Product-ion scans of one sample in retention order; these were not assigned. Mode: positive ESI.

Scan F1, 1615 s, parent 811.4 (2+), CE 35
strong (>30%): 679.8 736.7
medium (5-30%): 666.0 666.7 680.6 722.7 737.5 788.2 793.2 1065.5 1066.6 1164.6 1165.5 1221.6
weak (<5%): 728.1 1222.7

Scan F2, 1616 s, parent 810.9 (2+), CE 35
strong (>30%): 680.1 736.7
medium (5-30%): 665.8 666.5 681.1 722.7 727.8 737.6 788.1 789.1 793.3 1065.6 1164.6 1165.6 1221.7 1222.6
weak (<5%): 994.5

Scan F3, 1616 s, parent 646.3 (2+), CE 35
strong (>30%): 331.2 829.1 961.2
medium (5-30%): 211.1 239.9 270.9 309.2 335.6 347.2 397.0 415.4 433.2 435.8 459.3 477.0 542.3 577.3 615.2 779.1 830.9 1100.8
weak (<5%): 962.2

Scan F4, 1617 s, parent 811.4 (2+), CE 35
strong (>30%): 680.0 736.3 737.1 1164.6
medium (5-30%): 666.1 681.0 722.4 723.1 727.7 738.0 788.1 789.1 793.2 794.1 994.5 1065.6 1066.7 1165.6 1166.7 1221.6 1222.6
weak (<5%): 667.0

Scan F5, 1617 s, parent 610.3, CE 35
strong (>30%): 397.3 448.3
medium (5-30%): 195.2 236.2 365.3 366.4 368.2 396.5 398.3 399.3 436.2 449.3 577.4 578.4

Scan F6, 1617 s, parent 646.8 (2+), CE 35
strong (>30%): 829.2 830.3 961.2
medium (5-30%): 210.1 271.0 305.1 331.2 369.4 390.8 401.6 458.2 533.3 534.5 541.6 579.4 602.9 613.4 619.3 627.4 636.5 871.5 962.1

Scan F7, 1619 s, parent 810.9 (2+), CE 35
strong (>30%): 680.1 722.7 736.4 737.1 1164.6
medium (5-30%): 308.3 666.1 667.2 681.0 727.8 738.0 788.2 792.9 793.8 994.4 995.6 1065.6 1066.6 1165.6 1166.6 1221.6 1222.6

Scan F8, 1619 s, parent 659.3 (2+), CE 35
strong (>30%): 408.2 496.1 586.1 833.1 1009.2
medium (5-30%): 399.2 423.6 462.1 487.4 490.2 505.2 535.2 549.3 576.9 585.5 641.1 747.1 815.0 834.3 923.2 924.3 1010.2

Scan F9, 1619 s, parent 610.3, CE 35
strong (>30%): 397.3 448.3
medium (5-30%): 195.1 236.3 365.3 368.2 396.7 398.3 436.3 449.3 577.4 578.4
weak (<5%): 366.4 395.3 450.3

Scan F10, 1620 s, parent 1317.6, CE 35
strong (>30%): 1009.1 1171.2
medium (5-30%): 423.4 485.3 581.5 743.1 746.7 815.0 833.2 923.1 990.7 1155.5
weak (<5%): 566.8 599.5 960.9 1111.5

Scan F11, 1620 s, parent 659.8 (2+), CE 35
strong (>30%): 496.1 586.2
medium (5-30%): 399.1 408.0 408.9 417.0 462.0 462.9 505.1 549.3 568.9 747.2 833.2 834.2 1009.1 1010.1
weak (<5%): 486.9 490.2 567.2 587.4 923.0 924.1

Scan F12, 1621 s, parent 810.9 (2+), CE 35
strong (>30%): 680.1 736.4 737.2
medium (5-30%): 666.1 667.0 681.1 722.5 723.1 727.7 738.0 788.2 789.2 793.3 994.5 1065.6 1066.6 1164.6 1165.6 1221.6 1222.7
weak (<5%): 308.3 1166.7

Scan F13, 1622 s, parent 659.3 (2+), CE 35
strong (>30%): 586.2 833.2
medium (5-30%): 399.3 408.1 416.7 462.1 487.3 496.0 504.9 549.2 567.1 577.8 747.3 815.0 923.2 1009.0 1069.0
weak (<5%): 834.3

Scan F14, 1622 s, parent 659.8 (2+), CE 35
strong (>30%): 585.6 586.3
medium (5-30%): 231.0 399.3 408.4 462.2 490.0 495.9 496.6 505.1 549.2 567.1 578.1 747.1 833.2 834.2 923.1 924.1 1009.2 1010.2
weak (<5%): 417.1 454.0

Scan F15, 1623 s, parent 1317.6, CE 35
strong (>30%): 423.5 567.1 833.1 1008.8 1009.4 1154.7 1171.1
medium (5-30%): 393.4 441.4 568.8 581.3 599.4 617.1 671.3 725.1 742.9 761.0 1152.3 1153.1 1155.5 1236.3 1244.1

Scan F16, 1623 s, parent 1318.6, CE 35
strong (>30%): 581.4 1009.3 1171.1
medium (5-30%): 423.4 441.5 549.8 567.0 585.0 599.4 617.1 725.1 731.0 742.8 761.1 833.2 991.0 992.2 1008.7 1010.4 1154.4 1155.3 1172.2

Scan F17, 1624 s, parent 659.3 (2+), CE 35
strong (>30%): 496.1 586.1
medium (5-30%): 399.3 408.1 416.9 453.0 461.9 487.2 505.0 549.3 567.2 585.2 747.0 815.1 833.0 834.0 923.2 1009.1
weak (<5%): 249.0 408.8 551.3 924.2

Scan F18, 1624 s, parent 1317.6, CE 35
strong (>30%): 833.1 1009.3 1171.1
medium (5-30%): 381.3 405.4 423.6 581.3 725.2 742.9 760.9 771.3 862.9 922.2 923.9 991.1 1008.7 1135.3 1153.5 1154.3 1155.0 1235.9 1236.9

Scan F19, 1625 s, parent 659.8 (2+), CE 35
strong (>30%): 496.1 586.3 747.2
medium (5-30%): 231.1 249.1 275.4 399.4 406.8 408.1 408.8 462.2 487.0 489.4 505.0 549.2 567.0 577.3 578.1 585.0 833.2 923.1 1009.1

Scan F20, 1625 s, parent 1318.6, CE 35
strong (>30%): 423.4 581.3 585.0 725.2 743.0 1009.1 1171.0
medium (5-30%): 405.3 567.1 599.5 616.9 760.8 815.0 832.9 834.0 906.9 923.2 991.0 1009.9 1154.9 1172.2 1244.1

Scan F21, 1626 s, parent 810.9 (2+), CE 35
strong (>30%): 680.1 736.6
medium (5-30%): 666.1 681.1 722.7 727.8 737.6 788.2 792.8 793.6 1065.5 1066.5 1164.7 1165.6 1166.6 1221.6 1222.7
weak (<5%): 667.0 723.5 994.6

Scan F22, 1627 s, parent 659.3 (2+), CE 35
strong (>30%): 462.1 585.4 586.2 586.8 747.2 833.3
medium (5-30%): 359.1 362.9 372.1 406.9 496.1 505.0 505.8 566.6 567.3 568.5 639.6 761.1 815.2 834.4 923.4 1009.0

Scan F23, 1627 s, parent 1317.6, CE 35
strong (>30%): 567.2 581.3 1009.0 1171.1
medium (5-30%): 423.5 441.4 585.1 742.8 760.3 779.3 832.4 923.3 954.0 990.1 991.2 1011.3 1034.3 1155.3 1163.5 1237.0 1244.7 1281.5

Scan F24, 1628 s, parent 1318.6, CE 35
strong (>30%): 423.3 585.0 725.2 760.8 1009.0 1171.1
medium (5-30%): 405.5 566.9 581.5 586.1 743.0 747.2 833.2 923.0 973.1 990.3 991.2 1010.0 1154.2 1155.0 1172.2 1236.3

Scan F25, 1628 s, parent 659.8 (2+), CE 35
strong (>30%): 586.1 747.2
medium (5-30%): 231.0 249.0 275.3 359.2 372.4 453.1 454.2 462.2 495.9 504.8 535.1 549.1 568.1 577.4 578.1 585.1 748.3 833.2 923.1 1009.3

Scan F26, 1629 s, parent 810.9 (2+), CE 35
strong (>30%): 680.1 736.7
medium (5-30%): 665.9 666.6 681.0 722.7 727.6 737.5 788.1 793.2 1065.5 1164.6 1165.7 1221.6
weak (<5%): 681.6 723.5 738.2 789.2 994.6 1066.5 1222.6

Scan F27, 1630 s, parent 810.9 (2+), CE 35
strong (>30%): 680.1 736.6
medium (5-30%): 666.1 681.1 722.7 728.0 737.6 788.2 793.1 1065.5 1164.6 1165.6 1221.7 1222.6
weak (<5%): 794.0 1066.5 1166.6

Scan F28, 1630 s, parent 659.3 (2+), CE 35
strong (>30%): 231.3 275.6 372.1 423.2 453.9 462.1 495.9 504.9 547.1 578.1 585.1 586.2 627.9 628.6 641.4 747.3 833.2 923.2 924.2 1009.3
medium (5-30%): 399.6 441.2

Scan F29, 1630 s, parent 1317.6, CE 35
strong (>30%): 393.2 423.5 581.3 725.3 729.2 743.1 922.5 1009.2 1170.9 1255.0
medium (5-30%): 405.4 407.3 567.2 587.6 599.1 616.9 677.4 712.9 752.4 760.8 947.2 1255.7

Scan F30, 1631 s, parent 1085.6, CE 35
strong (>30%): 421.3 439.3 597.3 741.1 758.9 939.0
medium (5-30%): 381.3 405.3 431.0 457.3 565.4 567.2 579.4 582.6 583.2 601.1 615.3 633.5 746.9 777.0 905.3 1063.7

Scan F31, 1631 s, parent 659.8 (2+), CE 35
strong (>30%): 454.1 496.3 504.9 505.6 547.0 547.9 577.9 585.1 586.0 628.1 922.9 923.6 924.3
medium (5-30%): 275.1 371.9 447.0 490.3 535.1 569.2 628.7 747.4 761.2

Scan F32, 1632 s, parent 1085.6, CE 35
strong (>30%): 421.5 439.3 583.1 597.5 741.0 759.1 938.7 939.3
medium (5-30%): 403.5 409.5 547.0 565.4 579.5 596.8 600.5 615.2 633.4 723.4 747.1 777.0 904.9
weak (<5%): 601.3

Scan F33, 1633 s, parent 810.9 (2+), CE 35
strong (>30%): 680.1 736.7
medium (5-30%): 666.1 681.1 722.7 727.8 737.5 738.1 787.8 788.6 793.2 794.1 994.5 1065.5 1066.6 1164.6 1165.6 1221.5
weak (<5%): 1222.6

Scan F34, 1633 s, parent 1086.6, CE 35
strong (>30%): 421.3 439.3 597.4 741.2 939.1
medium (5-30%): 403.6 422.5 440.3 457.1 565.3 579.5 583.1 584.2 598.5 600.9 615.3 742.3 746.9 758.8 760.0 904.9 940.1

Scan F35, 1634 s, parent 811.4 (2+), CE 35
strong (>30%): 680.1 736.4 737.1
medium (5-30%): 665.9 666.6 681.2 722.7 723.6 728.0 738.1 788.2 793.2 794.2 994.5 1065.5 1066.6 1164.6 1165.5 1166.5 1221.7 1222.7
weak (<5%): 671.7

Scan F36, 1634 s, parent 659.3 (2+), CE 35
strong (>30%): 254.9 372.2 462.0 466.3 496.2 505.0 547.1 560.1 585.2 586.2 628.0 641.1 747.2 761.0 923.0
medium (5-30%): 399.0 423.3 555.2 577.8 580.6 607.2 1009.2

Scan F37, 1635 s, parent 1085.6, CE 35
strong (>30%): 421.5 439.3 583.0 597.3 741.2 939.1
medium (5-30%): 403.4 457.1 517.5 565.3 579.3 601.2 615.4 633.2 723.4 729.0 747.1 758.3 759.1 776.7 921.2 938.5

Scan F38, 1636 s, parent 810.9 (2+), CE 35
strong (>30%): 679.9 680.6 736.6
medium (5-30%): 665.9 666.5 722.5 723.1 727.8 737.6 788.1 793.2 794.1 1065.6 1164.6 1165.6 1221.7 1222.6
weak (<5%): 788.9 1166.6 1223.6

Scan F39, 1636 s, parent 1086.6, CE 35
strong (>30%): 421.6 439.3 583.0 597.2 741.2 758.9 939.1
medium (5-30%): 409.5 440.4 457.3 565.3 579.4 580.5 598.3 601.1 615.2 723.3 742.3 747.3 760.1 777.1 940.2

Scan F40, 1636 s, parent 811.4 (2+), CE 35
strong (>30%): 679.9 680.5 736.3 737.1 788.2
medium (5-30%): 666.1 681.2 722.5 723.2 727.7 738.1 789.2 793.3 793.9 994.6 1065.6 1066.6 1164.6 1165.6 1221.7 1222.7
weak (<5%): 1166.7

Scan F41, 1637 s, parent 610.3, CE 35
strong (>30%): 397.3 448.2
medium (5-30%): 195.1 236.1 365.2 368.2 396.5 398.3 436.1 449.2 577.3 578.3
weak (<5%): 366.2 395.4 399.4

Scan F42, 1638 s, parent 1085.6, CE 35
strong (>30%): 421.4 439.4 597.3 741.3 939.1
medium (5-30%): 381.3 403.5 457.2 547.3 565.2 579.4 583.1 601.2 615.1 633.2 723.4 729.0 747.1 759.1 777.1 969.8

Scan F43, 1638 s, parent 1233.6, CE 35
strong (>30%): 421.3 439.5 457.3 615.3 895.1
medium (5-30%): 403.3 534.8 561.5 571.1 579.3 597.4 616.3 632.6 633.4 712.4 729.1 813.2 904.1 999.4 1101.2 1150.8 1151.9

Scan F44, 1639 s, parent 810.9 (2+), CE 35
strong (>30%): 679.9 680.8 736.6
medium (5-30%): 666.1 722.4 723.2 737.6 788.1 793.2 1065.6 1164.6 1165.6 1221.6
weak (<5%): 727.8 1066.6 1222.7

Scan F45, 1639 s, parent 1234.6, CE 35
strong (>30%): 421.3 439.4 457.3 615.3 813.1
medium (5-30%): 403.4 422.5 440.5 458.4 553.4 571.4 579.5 597.3 598.4 616.3 633.1 651.0 814.3 841.5 877.1 895.2 896.0

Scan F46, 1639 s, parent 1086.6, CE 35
strong (>30%): 439.3 939.1
medium (5-30%): 421.4 457.2 547.4 565.4 579.4 583.2 597.4 598.4 601.1 615.3 723.3 724.2 741.1 742.0 759.0 776.9 940.2
weak (<5%): 403.3 409.5 747.4

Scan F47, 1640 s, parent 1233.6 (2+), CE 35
strong (>30%): 421.4 439.4 457.3 597.4 615.2 633.2 813.1
medium (5-30%): 381.4 403.5 409.6 440.3 553.1 579.6 616.2 634.3 894.6 895.3 945.0 1101.3 1143.8 1151.8 1152.7

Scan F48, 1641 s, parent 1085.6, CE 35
strong (>30%): 439.4 565.2 597.4 939.0
medium (5-30%): 403.5 421.3 547.4 579.3 583.1 600.6 601.3 615.3 723.2 741.2 747.1 758.3 759.1 777.0 923.2 998.7
weak (<5%): 457.3 491.5

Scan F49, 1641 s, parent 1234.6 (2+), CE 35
strong (>30%): 421.5 439.3 457.3 597.3 615.3 633.1 813.2
medium (5-30%): 382.5 402.9 422.4 440.2 458.4 553.2 579.3 589.4 616.3 651.0 814.3 895.0 945.0 1052.5 1151.8

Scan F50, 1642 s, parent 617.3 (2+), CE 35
strong (>30%): 423.4 813.2
medium (5-30%): 189.5 229.1 233.4 289.1 315.2 360.8 368.4 441.0 499.4 559.4 579.2 580.3 587.4 598.1 599.4 686.9 784.6 825.7 830.0 1019.4

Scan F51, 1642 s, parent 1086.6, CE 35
strong (>30%): 565.4 597.5 741.0 759.0 939.2 940.3
medium (5-30%): 403.4 421.3 422.5 439.3 449.5 457.1 547.5 579.3 583.2 596.8 598.3 601.2 615.4 723.3 724.3 776.9

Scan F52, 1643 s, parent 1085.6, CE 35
strong (>30%): 439.3 565.2 583.1 597.4 741.2 939.1
medium (5-30%): 403.4 419.4 421.4 457.2 475.1 507.6 547.3 553.0 579.4 601.1 615.1 723.2 747.0 758.6 759.3 776.9

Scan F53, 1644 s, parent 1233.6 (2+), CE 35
strong (>30%): 421.1 439.5 457.4 615.3 895.1
medium (5-30%): 363.2 403.8 421.9 423.0 554.7 597.3 616.4 633.2 810.8 813.2 841.5 877.1 907.5 1052.6 1053.6 1288.7 1653.3

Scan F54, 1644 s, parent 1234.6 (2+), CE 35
strong (>30%): 421.4 439.4 457.4 597.4 615.3 813.2
medium (5-30%): 422.7 440.6 553.5 565.5 579.6 616.3 633.0 795.1 814.4 895.2 999.6 1053.0 1101.5 1338.2 1480.8 1652.8

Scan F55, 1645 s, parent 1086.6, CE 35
strong (>30%): 439.3 597.3 758.9 939.2
medium (5-30%): 421.3 440.3 565.2 566.4 579.2 583.3 584.4 598.4 601.3 615.4 651.4 723.4 724.4 741.1 742.0 747.1 777.1 940.3

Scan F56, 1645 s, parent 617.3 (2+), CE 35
strong (>30%): 292.4 321.4 409.4 423.5 441.6 469.4 488.4 505.4 530.1 534.8 597.6 599.5 813.3 945.2 1021.7 1060.3
medium (5-30%): 332.6 349.4 454.6 559.7 581.5 587.0

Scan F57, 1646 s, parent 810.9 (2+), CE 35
strong (>30%): 679.9 680.5 736.4 737.1
medium (5-30%): 308.4 666.1 667.0 681.6 722.6 723.5 727.7 738.1 788.2 793.3 794.1 994.6 1065.5 1066.5 1164.6 1165.6 1221.6 1222.6

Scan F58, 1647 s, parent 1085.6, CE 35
strong (>30%): 421.3 565.4 597.2 939.1
medium (5-30%): 403.7 405.4 423.4 439.5 475.1 547.4 561.3 579.5 582.9 601.3 615.1 723.4 741.2 747.2 758.9 759.6 887.2 905.2

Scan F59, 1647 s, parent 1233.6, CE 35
strong (>30%): 422.6 439.3 457.6 541.6 615.5 761.2 841.5 1087.4 1165.6
medium (5-30%): 420.8 421.6 517.6 619.4 633.0 855.1 895.1 920.8 1101.5 1147.1

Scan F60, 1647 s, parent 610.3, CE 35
strong (>30%): 397.3 448.2
medium (5-30%): 195.2 236.1 365.4 368.2 396.5 398.3 436.2 449.3 577.3 578.3
weak (<5%): 366.2 450.4 579.5

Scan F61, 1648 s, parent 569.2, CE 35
strong (>30%): 321.2 363.2 551.1
medium (5-30%): 319.1 322.1 345.2 364.2 387.2 429.2 533.1 534.2 541.5 552.2

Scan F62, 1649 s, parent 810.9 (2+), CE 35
strong (>30%): 666.1 680.1 736.4 737.1 788.1 1164.6
medium (5-30%): 667.1 681.1 722.3 723.2 727.8 738.1 793.6 994.5 1065.6 1066.5 1165.6 1166.6 1221.5 1222.6
weak (<5%): 456.2 789.0

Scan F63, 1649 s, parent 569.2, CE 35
strong (>30%): 321.1 363.2 551.2
medium (5-30%): 319.3 322.3 345.2 364.3 387.2 429.2 533.3 534.3 541.4 552.2

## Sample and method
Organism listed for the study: Glycine max
Instrument: LTQ-FT (Thermo Fisher Scientific)
Run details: cultivar: Tanbakuro; tissue: green seed; organism: Glycine max
Title: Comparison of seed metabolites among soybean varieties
